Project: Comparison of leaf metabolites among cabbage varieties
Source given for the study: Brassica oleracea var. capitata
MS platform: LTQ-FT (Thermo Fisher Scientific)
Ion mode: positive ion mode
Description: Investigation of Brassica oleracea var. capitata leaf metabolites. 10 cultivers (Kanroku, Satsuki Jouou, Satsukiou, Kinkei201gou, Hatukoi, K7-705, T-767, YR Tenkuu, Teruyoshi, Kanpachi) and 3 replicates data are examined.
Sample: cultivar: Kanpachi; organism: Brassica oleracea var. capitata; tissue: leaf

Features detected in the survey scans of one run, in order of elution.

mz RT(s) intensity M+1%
1104.706 3083 1.2e4 -
1118.795 3083 8.8e3 -
223.484 3083 8.1e3 -
1083.688 3085 4.3e4 -
1176.195 3085 2.4e4 -
732.593 3085 1.9e4 50
1107.676 3085 1.4e4 -
1125.541 3085 4.9e3 -
1340.838 3087 1.8e4 -
1464.125 3087 1.3e4 -
1066.641 3087 1.2e4 -
1342.848 3087 9.8e3 -
732.485 3087 8.3e3 -
382.038 3087 6.6e3 -
1101.772 3089 1.1e4 -
1083.612 3089 1.1e4 -
309.998 3091 3.7e4 -
726.332 3091 2.6e4 -
378.018 3091 2.2e4 -
754.545 3091 1.9e4 65
641.271 3091 1.6e4 -
1123.793 3091 1.6e4 -
614.484 3091 1.5e4 -
1177.198 3091 1.5e4 -
1123.825 3091 7.0e3 -
235.165 3091 6.4e3 -
811.874 3091 6.0e3 -
1119.654 3093 1.8e4 -
1341.842 3093 1.6e4 -
777.233 3093 1.3e4 74
1123.506 3093 9.7e3 -
610.214 3093 5.8e3 -
1142.661 3094 2.0e4 -
818.915 3094 1.5e4 -
359.749 3094 1.4e4 -
497.111 3094 1.2e4 -
1119.768 3094 7.8e3 -
1102.775 3094 6.2e3 -
1176.696 3096 1.8e4 -
829.660 3096 1.5e4 -
541.281 3096 1.2e4 -
657.266 3096 1.0e4 -
609.269 3098 2.6e4 52
1253.529 3098 1.2e4 -
612.290 3098 1.1e4 -
1444.401 3098 8.9e3 -
1141.582 3098 8.3e3 -
1014.499 3100 3.0e4 78
379.034 3102 1.9e4 -
539.631 3102 1.5e4 -
236.182 3103 3.6e4 -
570.458 3103 2.3e4 -
1316.744 3103 1.7e4 -
610.307 3103 1.3e4 -
727.348 3103 1.2e4 -
666.603 3105 3.1e4 -
625.276 3105 2.3e4 -
925.272 3105 1.3e4 -
1036.777 3105 1.2e4 -
716.229 3105 8.7e3 -
780.523 3105 7.9e3 -
866.462 3107 8.4e3 -
628.173 3107 7.4e3 -
1125.543 3109 9.6e3 -
382.037 3109 9.0e3 -
1140.733 3109 7.5e3 -
1100.661 3109 6.6e3 -
643.588 3110 3.6e4 -
1315.740 3110 2.6e4 -
850.252 3110 2.2e4 -
556.172 3110 1.6e4 -
810.955 3110 9.2e3 -
308.000 3112 4.5e4 -
610.259 3112 1.8e4 -
1140.584 3112 1.5e4 -
307.994 3112 6.9e3 -
811.401 3114 1.9e4 -
609.238 3114 1.7e4 -
1101.611 3114 1.4e4 -
1104.712 3114 9.5e3 -
843.624 3114 7.9e3 -
526.431 3115 1.9e4 -
998.291 3115 1.5e4 -
1101.635 3115 1.2e4 -
738.507 3115 1.1e4 -
1123.826 3115 9.6e3 -
609.302 3117 2.9e4 -
818.414 3117 1.8e4 -
797.598 3117 1.6e4 -
796.595 3117 1.5e4 -
308.000 3118 4.6e4 -
1286.168 3118 1.5e4 -
570.458 3118 1.4e4 -
223.485 3118 8.7e3 -
842.651 3118 6.9e3 -
309.998 3120 3.7e4 -
999.559 3120 3.2e4 62
801.476 3120 1.3e4 -
308.002 3122 4.3e4 -
644.592 3122 1.8e4 -
1140.698 3122 1.1e4 -
810.939 3122 1.1e4 -
658.510 3122 9.6e3 -
391.274 3122 8.6e3 -
796.522 3123 3.6e4 50
382.029 3123 3.4e4 -
704.210 3123 1.1e4 -
1101.769 3123 1.0e4 -
926.269 3123 8.4e3 -
1385.392 3123 7.8e3 -
376.022 3125 2.2e4 37
1368.386 3125 2.2e4 -
776.233 3125 1.9e4 -
1317.744 3125 6.8e3 -
727.336 3126 1.3e4 -
1123.506 3126 1.2e4 -
1102.639 3126 7.8e3 -
742.547 3126 6.8e3 -
1139.575 3128 1.9e4 -
482.405 3128 1.4e4 -
824.554 3128 1.3e4 -
359.749 3128 1.2e4 -
1118.765 3128 7.2e3 -
1016.498 3130 1.7e4 46
1066.642 3130 1.4e4 -
541.281 3130 1.3e4 -
956.572 3130 1.2e4 -
223.490 3130 1.0e4 -
494.121 3130 9.7e3 -
1280.222 3131 1.2e4 100
376.051 3131 9.5e3 -
961.586 3133 3.3e4 59
380.040 3133 2.9e4 -
999.290 3133 1.3e4 -
777.552 3133 1.0e4 -
438.379 3133 9.6e3 -
1126.615 3133 9.3e3 -
1060.682 3133 9.0e3 -
1122.644 3135 1.5e4 -
539.624 3135 1.4e4 -
628.172 3135 1.0e4 -
311.995 3137 1.3e4 -
1140.582 3137 1.3e4 -
237.187 3138 7.3e3 -
842.626 3140 1.8e4 -
539.629 3140 1.4e4 -
1036.428 3140 1.0e4 -
495.114 3142 3.7e4 -
469.400 3142 2.5e4 38
777.233 3142 1.3e4 -
727.348 3142 1.0e4 -
866.461 3142 7.9e3 -
729.370 3142 7.5e3 -
309.998 3144 3.3e4 -
352.321 3144 2.0e4 -
1384.397 3144 1.5e4 -
842.653 3144 1.4e4 -
925.272 3144 1.1e4 -
381.028 3144 1.0e4 -
540.947 3145 2.4e4 -
1035.427 3145 1.5e4 -
381.036 3147 4.8e4 -
555.174 3147 1.7e4 -
1121.734 3148 1.6e4 -
1287.174 3148 1.4e4 -
778.511 3148 1.0e4 -
1383.401 3150 1.7e4 -
379.046 3150 1.1e4 -
843.657 3150 1.0e4 -
1371.383 3151 2.1e4 -
865.658 3151 1.3e4 -
716.230 3151 1.3e4 -
727.397 3151 1.2e4 -
1451.958 3151 1.0e4 -
630.191 3151 8.1e3 -
1140.734 3151 7.9e3 -
799.534 3154 4.6e4 -
1123.753 3154 4.5e4 -
382.029 3154 2.9e4 -
376.021 3154 1.6e4 -
818.414 3154 1.2e4 -
852.248 3154 1.1e4 -
810.437 3154 9.7e3 -
795.582 3156 4.6e4 28
526.432 3156 7.7e3 -
1450.954 3156 7.4e3 -
704.210 3158 1.1e4 -
843.627 3158 1.0e4 -
1118.766 3158 7.0e3 -
1123.461 3158 6.7e3 -
1126.732 3158 5.7e3 -
1106.672 3159 3.9e4 43
726.344 3159 3.3e4 -
380.027 3159 2.7e4 -
794.536 3159 1.8e4 -
777.553 3159 1.3e4 -
724.338 3159 9.8e3 -
1216.571 3161 3.4e4 62
1385.825 3161 2.6e4 77
1495.796 3161 1.8e4 -
